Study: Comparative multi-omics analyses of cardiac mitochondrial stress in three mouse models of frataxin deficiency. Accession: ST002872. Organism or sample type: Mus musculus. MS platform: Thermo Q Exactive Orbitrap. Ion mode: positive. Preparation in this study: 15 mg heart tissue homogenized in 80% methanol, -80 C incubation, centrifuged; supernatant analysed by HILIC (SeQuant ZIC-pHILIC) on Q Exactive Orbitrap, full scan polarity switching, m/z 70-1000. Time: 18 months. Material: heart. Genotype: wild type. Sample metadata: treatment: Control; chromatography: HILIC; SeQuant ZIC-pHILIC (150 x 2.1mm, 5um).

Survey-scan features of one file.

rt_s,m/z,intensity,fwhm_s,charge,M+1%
11,125.071,4.7e5,13,-,-
23,171.149,1.1e6,13,-,-
23,125.071,4.4e5,12,-,-
35,114.066,1.8e6,58,-,-
39,171.149,1.1e6,13,-,-
45,83.060,3.7e6,62,-,-
64,83.060,2.5e6,5,-,-
72,171.149,1.1e6,23,-,-
80,83.060,2.5e6,8,-,-
89,171.149,1.0e6,12,-,-
93,74.096,7.6e5,31,1,6
96,83.060,2.3e6,7,-,-
97,114.066,1.2e6,7,-,-
101,171.149,9.4e5,8,-,-
101,124.087,7.5e5,62,-,-
111,434.312,6.8e5,11,1,22
112,393.285,7.3e6,12,1,23
112,376.259,2.6e6,11,1,23
115,114.091,9.7e5,19,-,-
120,83.060,5.1e6,9,-,-
120,316.211,6.2e5,11,1,16
120,384.295,4.3e5,13,-,-
122,309.226,1.4e6,11,1,17
122,326.253,1.0e6,10,1,24
122,613.350,8.9e5,14,1,39
125,168.039,1.7e6,19,-,-
125,189.046,5.5e5,16,1,20
126,95.060,7.0e5,21,-,-
127,238.099,5.4e8,14,1,14
127,251.185,5.2e6,10,1,13
127,239.097,2.3e6,12,-,-
127,114.091,1.2e6,14,-,-
127,241.093,8.3e5,12,-,-
127,163.030,7.5e5,17,-,-
127,165.010,5.6e5,15,-,-
127,273.166,5.4e5,10,-,-
128,207.057,1.0e7,17,1,12
128,125.015,7.0e6,15,1,8
128,83.060,6.7e6,14,-,-
128,166.042,5.8e6,16,1,8
128,179.062,4.1e6,16,1,13
128,220.088,3.6e6,15,1,14
128,152.026,5.9e5,15,1,20
128,416.227,4.3e5,14,1,16
130,81.045,2.0e6,108,-,-
130,114.066,1.4e6,15,-,-
131,238.109,3.1e6,12,-,-
132,520.332,5.1e5,12,1,34
133,114.091,1.1e6,24,-,-
133,171.149,1.0e6,50,-,-
135,224.083,1.6e7,10,1,13
135,476.306,7.3e5,12,1,27
136,83.060,6.1e6,8,-,-
136,432.279,1.4e6,10,1,19
136,254.093,9.3e5,19,1,16
137,193.143,5.0e5,8,1,7
138,388.253,1.9e6,10,1,16
141,344.227,1.9e6,9,1,17
146,300.201,1.3e6,8,1,13
146,283.174,5.7e5,8,1,13
147,95.060,5.7e5,12,-,-
151,239.148,1.0e6,9,1,10
151,256.175,7.4e5,8,1,10
153,192.159,1.7e6,10,1,9
153,221.101,5.6e5,17,-,-
155,222.109,5.2e5,17,1,25
155,240.078,5.0e5,13,1,13
156,221.110,9.8e7,19,1,13
156,83.060,5.6e6,43,-,-
156,477.190,6.8e5,12,1,25
159,81.045,1.8e6,13,-,-
160,195.122,2.3e6,8,1,7
160,114.091,1.2e6,14,-,-
160,114.066,1.1e6,13,-,-
160,171.149,1.0e6,9,-,-
160,217.105,4.3e5,8,1,11
162,316.248,9.5e5,13,1,20
164,138.091,8.5e5,8,1,8
166,198.052,3.4e6,6,1,6
166,181.026,2.9e6,6,1,5
166,222.052,2.7e6,6,1,8
166,239.079,1.0e6,8,1,7
166,244.034,6.3e5,6,1,8
166,203.008,4.9e5,6,1,5
167,314.232,9.2e5,13,1,19
167,130.159,6.6e5,13,-,-
168,130.086,5.6e5,8,1,7
168,357.103,4.5e5,13,1,14
171,171.149,9.2e5,24,-,-
171,360.201,7.7e5,8,1,18
172,151.096,1.9e6,5,1,6
172,173.078,8.7e5,5,1,7
172,168.123,6.9e5,7,-,-
172,360.274,5.2e5,8,1,22
172,358.258,4.8e5,7,1,25
172,254.094,4.7e5,5,1,13
173,288.216,3.1e6,7,1,17
173,244.190,6.0e5,5,1,13
175,247.166,3.4e6,8,1,12
175,124.087,2.3e6,8,1,7
175,332.242,1.0e6,7,1,16
175,286.201,5.3e5,7,1,15
175,127.086,5.1e5,7,1,6
184,298.096,5.0e5,31,1,11
189,260.185,1.5e6,27,1,14
193,118.086,9.5e5,51,-,-
195,114.066,1.2e6,132,-,-
196,130.159,6.7e5,28,-,-
200,83.060,3.1e6,11,-,-
201,81.045,1.7e6,29,-,-
204,123.055,3.0e7,17,1,7
205,202.180,2.9e6,27,1,12
205,171.149,9.2e5,30,-,-
209,302.196,7.0e5,51,1,18
226,95.060,6.6e5,219,-,-
235,171.149,9.7e5,26,-,-
238,83.060,2.6e6,22,-,-
238,81.045,1.8e6,45,-,-
250,83.060,2.6e6,14,-,-
265,81.045,1.7e6,15,-,-
265,247.166,9.6e5,204,-,-
265,171.149,8.9e5,8,-,-
265,246.170,6.1e5,34,1,13
274,130.159,2.5e6,23,1,9
278,83.060,2.6e6,33,-,-
280,81.045,1.8e6,27,-,-
293,150.112,6.6e5,7,1,6
301,165.051,5.4e5,27,1,11
307,114.091,9.0e5,46,-,-
308,232.154,1.8e7,17,1,12
312,160.133,5.0e5,13,1,10
313,118.086,1.4e6,64,-,-
314,268.104,4.3e7,15,1,11
314,171.149,8.9e5,37,-,-
314,269.101,5.0e5,15,-,-
317,83.060,4.7e6,17,-,-
321,81.045,1.6e6,10,-,-
326,136.062,1.2e7,16,1,5
326,180.138,9.9e5,29,1,12
330,236.164,6.0e5,28,-,-
333,81.045,1.6e6,26,-,-
334,165.051,6.0e5,30,-,-
334,146.117,4.2e5,11,-,-
339,118.086,9.6e5,8,-,-
339,165.051,6.8e5,5,-,-
339,146.117,5.7e5,5,-,-
343,114.066,3.0e7,12,1,0
343,227.125,3.0e6,9,1,9
343,136.048,2.0e6,13,1,4
343,115.069,1.5e6,12,1,2
343,172.119,7.2e5,16,1,7
343,249.107,4.5e5,9,1,8
346,165.051,7.4e5,7,-,-
354,165.051,7.8e5,17,-,-
356,146.117,5.4e6,16,1,8
358,81.045,1.6e6,17,-,-
361,218.139,1.5e7,13,1,11
361,118.086,1.1e6,24,-,-
362,83.060,3.7e6,28,-,-
366,241.154,3.9e6,15,1,12
370,114.091,8.3e5,32,-,-
372,230.152,8.5e5,14,-,-
374,229.154,1.1e8,14,1,12
374,83.060,4.4e6,14,-,-
374,114.066,9.7e5,12,-,-
374,457.301,6.7e5,9,1,29
376,251.136,5.9e5,18,1,13
376,95.060,4.9e5,10,-,-
379,83.060,4.2e6,23,1,6
380,171.149,9.0e5,82,-,-
384,137.046,5.5e6,13,1,5
384,159.028,3.1e6,8,1,5
384,175.002,5.7e5,11,1,5
384,200.054,5.4e5,13,1,8
388,114.066,9.0e5,20,-,-
392,95.060,5.3e5,20,-,-
396,118.086,1.1e6,17,-,-
396,165.051,9.5e5,33,-,-
396,144.102,8.7e5,7,-,-
396,118.122,7.0e5,13,1,7
396,128.953,5.4e5,19,-,-
400,144.102,1.2e6,8,1,7
400,76.076,8.2e5,4,-,-
404,76.076,3.3e6,4,-,-
404,81.045,1.5e6,16,-,-
406,118.086,1.3e6,12,-,-
406,171.149,8.5e5,9,-,-
406,178.122,5.0e5,35,1,11
407,166.086,1.1e7,8,1,9
407,262.164,3.3e6,12,1,13
407,95.060,5.6e5,27,-,-
408,76.076,7.9e6,6,1,4
408,120.081,3.2e6,10,1,9
408,81.045,1.5e6,13,-,-
408,210.050,4.7e5,13,1,11
409,151.144,1.3e7,9,1,0
409,152.147,8.2e5,9,1,5
412,76.076,7.6e6,8,1,4
415,215.139,7.3e5,38,-,-
417,83.060,4.6e6,20,-,-
417,196.133,1.4e6,39,1,14
420,114.066,1.1e6,26,-,-
420,204.110,1.0e6,11,1,15
421,226.104,2.6e6,11,1,10
421,144.102,8.2e5,14,1,8
421,145.049,6.0e5,14,-,-
422,204.123,3.5e8,12,1,10
422,132.102,1.4e7,10,1,6
422,407.238,4.1e6,9,1,19
422,86.096,1.4e6,7,1,6
422,205.121,1.2e6,11,-,-
422,85.028,7.6e5,11,1,3
426,114.091,9.6e5,57,-,-
426,182.048,5.5e5,10,-,-
426,321.201,5.1e5,9,1,20
432,118.086,6.9e7,10,1,6
432,140.068,1.9e6,10,1,6
432,123.055,1.3e6,55,-,-
432,257.147,6.7e5,9,1,10
433,176.139,5.4e6,13,1,7
437,137.046,1.5e7,13,1,6
437,269.088,5.4e6,13,1,11
437,559.150,1.2e6,10,1,25
437,218.138,6.8e5,10,1,12
437,537.168,5.9e5,9,1,25
438,291.069,8.3e6,13,1,10
438,220.118,3.2e6,9,1,10
438,242.100,1.9e6,7,1,8
438,307.043,1.9e6,11,1,10
438,332.096,1.2e6,13,1,12
442,132.102,9.2e6,10,1,6
442,86.096,9.7e5,10,1,5
443,248.149,4.1e7,10,1,12
443,81.045,1.4e6,33,-,-
443,114.066,1.2e6,88,-,-
445,138.055,6.7e5,5,-,-
449,176.128,5.5e6,12,1,9
450,83.060,3.0e6,16,-,-
450,162.076,1.1e6,9,1,6
451,81.045,1.4e6,25,-,-
454,171.076,5.9e5,11,1,7
454,128.953,5.0e5,22,-,-
459,166.086,4.7e5,12,1,9
462,138.055,5.6e6,18,1,8
462,141.066,9.0e5,9,1,6
464,205.097,1.5e6,13,1,12
464,244.092,1.0e6,10,1,10
464,188.070,9.1e5,12,1,13
464,112.050,7.5e5,10,1,5
466,266.074,9.8e5,9,1,9
467,150.058,6.4e6,10,1,6
467,83.060,2.7e6,13,-,-
467,133.032,7.3e5,10,1,4
471,180.032,4.9e5,10,1,5
472,165.051,1.9e6,76,-,-
475,74.096,4.5e5,37,-,-
476,141.066,9.9e5,9,1,6
479,95.060,5.2e5,232,-,-
480,81.045,1.3e6,15,-,-
481,123.055,1.1e6,14,-,-
481,196.097,7.8e5,12,1,11
484,104.070,1.3e6,27,1,5
485,176.128,1.5e7,10,1,9
485,136.062,4.8e5,39,-,-
486,130.086,2.0e6,10,1,6
490,171.113,7.7e5,80,-,-
490,136.062,4.5e5,9,-,-
493,104.107,8.5e5,5,-,-
494,165.051,2.0e6,22,-,-
494,192.123,1.9e6,11,1,8
494,184.064,5.2e5,10,1,5
495,118.086,9.3e6,8,1,7
495,104.107,3.4e6,4,-,-
495,170.092,2.7e6,5,-,-
496,189.073,4.8e5,9,1,6
499,104.107,1.1e7,4,-,-
499,170.092,3.8e6,6,1,8
499,81.045,1.1e6,20,-,-
499,72.081,6.6e5,9,1,6
500,165.051,2.1e6,11,-,-
503,116.070,1.8e7,10,1,0
503,160.097,4.6e6,11,1,7
503,241.154,3.8e6,13,1,12
503,117.074,1.1e6,8,1,2
503,306.080,5.1e5,11,1,10
505,104.107,2.1e7,9,1,6
505,117.074,9.0e5,9,1,2
507,123.055,1.2e6,23,-,-
510,83.060,3.4e6,6,-,-
510,105.110,9.5e5,9,-,-
512,160.133,4.3e5,4,-,-
514,229.154,1.5e8,14,1,12
514,230.152,1.1e6,14,-,-
514,105.042,4.4e5,88,-,-
515,251.136,7.4e5,14,1,11
517,229.164,1.2e6,10,1,9
518,123.055,1.2e6,14,-,-
520,165.051,2.6e6,35,1,10
520,206.077,1.2e6,149,1,11
522,171.149,1.0e6,135,-,-
527,162.121,7.9e5,14,-,-
527,160.125,7.0e5,11,-,-
528,123.055,1.2e6,15,-,-
529,162.112,3.2e8,14,1,8
529,160.133,1.5e8,11,1,8
529,104.107,7.8e6,4,-,-
529,321.238,2.6e6,7,1,19
529,323.217,2.2e6,7,1,14
529,163.109,1.2e6,14,1,5
529,161.130,5.4e5,10,-,-
530,184.094,2.2e6,12,-,-
531,146.117,9.7e6,15,1,7
531,162.106,2.2e6,12,-,-
531,81.045,1.3e6,22,-,-
533,83.060,4.0e6,11,-,-
533,265.212,3.5e6,7,1,15
533,168.102,3.2e6,6,1,8
535,105.110,7.9e6,6,1,2
535,104.110,9.7e5,7,-,-
535,104.110,7.7e5,7,-,-
538,182.081,3.3e6,13,1,11
538,124.076,1.0e6,8,1,10
538,136.076,5.1e5,13,1,15
541,170.092,1.1e6,4,-,-
544,86.096,1.3e6,5,-,-
545,126.102,6.1e6,13,1,0
547,106.086,2.1e6,5,-,-
547,139.050,5.9e5,13,1,7
548,104.071,5.4e5,10,-,-
551,132.077,2.3e7,5,-,-
551,170.092,1.5e7,10,1,9
551,357.213,2.7e6,18,1,16
551,126.022,1.6e6,5,-,-
551,147.076,8.3e5,5,-,-
551,130.159,7.5e5,115,-,-
551,181.028,4.2e5,178,-,-
552,125.071,4.5e5,39,-,-
553,81.045,1.1e6,26,-,-
556,118.086,2.4e6,46,1,6
556,171.149,8.7e5,28,-,-
557,175.108,8.1e5,11,1,7
562,234.077,8.1e5,68,-,-
564,176.128,9.4e5,12,1,8
565,83.060,1.5e6,7,-,-
565,104.071,1.0e6,29,1,5
578,171.113,7.3e5,37,1,9
580,165.051,1.3e6,19,-,-
581,262.128,5.0e6,8,-,-
582,123.055,1.2e6,51,-,-
583,786.164,1.9e6,11,1,32
583,90.055,1.4e6,7,-,-
587,241.129,1.2e6,10,1,11
587,81.045,1.1e6,11,-,-
588,280.092,8.9e5,13,-,-
590,133.074,5.4e6,9,-,-
591,258.110,2.9e7,10,1,9
591,83.060,3.4e6,6,-,-
591,132.067,1.4e6,12,-,-
592,389.179,2.8e6,11,1,14
593,132.071,6.3e6,10,-,-
594,132.081,5.0e6,17,-,-
594,132.068,1.5e6,12,-,-
594,72.055,5.0e5,13,-,-
596,133.080,3.7e7,17,1,1
596,133.074,8.8e6,8,1,5
596,264.143,1.8e6,13,-,-
596,656.354,1.3e6,12,1,32
596,285.128,1.2e6,22,1,12
596,136.048,1.1e6,20,-,-
596,416.197,6.5e5,20,1,9
596,115.050,6.0e5,12,-,-
596,809.405,4.4e5,17,-,-
597,132.077,8.9e8,16,1,0
597,263.146,1.0e8,13,1,8
597,525.285,9.9e6,11,1,19
597,154.058,3.5e6,22,-,-
597,787.423,1.3e6,11,1,26
597,394.215,1.0e6,10,1,14
597,852.959,5.5e5,10,2,54
597,87.079,5.0e5,16,-,-
598,114.066,7.7e6,11,1,5
598,156.077,3.2e6,5,-,-
598,123.055,1.6e6,19,1,10
599,918.493,4.6e5,12,2,85
602,132.095,4.4e5,17,-,-
603,90.055,1.8e7,12,-,-
603,114.066,6.7e6,43,-,-
603,376.176,4.7e5,8,-,-
604,120.065,5.0e6,8,1,5
604,245.106,1.2e6,12,1,9
605,230.095,6.6e6,11,1,10
605,361.165,2.5e6,8,1,15
605,186.106,1.7e6,11,1,9
605,343.164,1.3e6,28,1,12
606,178.058,9.7e5,6,-,-
606,252.077,7.4e5,6,-,-
606,91.058,6.4e5,11,-,-
606,131.082,4.5e5,10,-,-
609,262.128,6.7e7,9,1,12
609,156.077,3.2e7,13,1,7
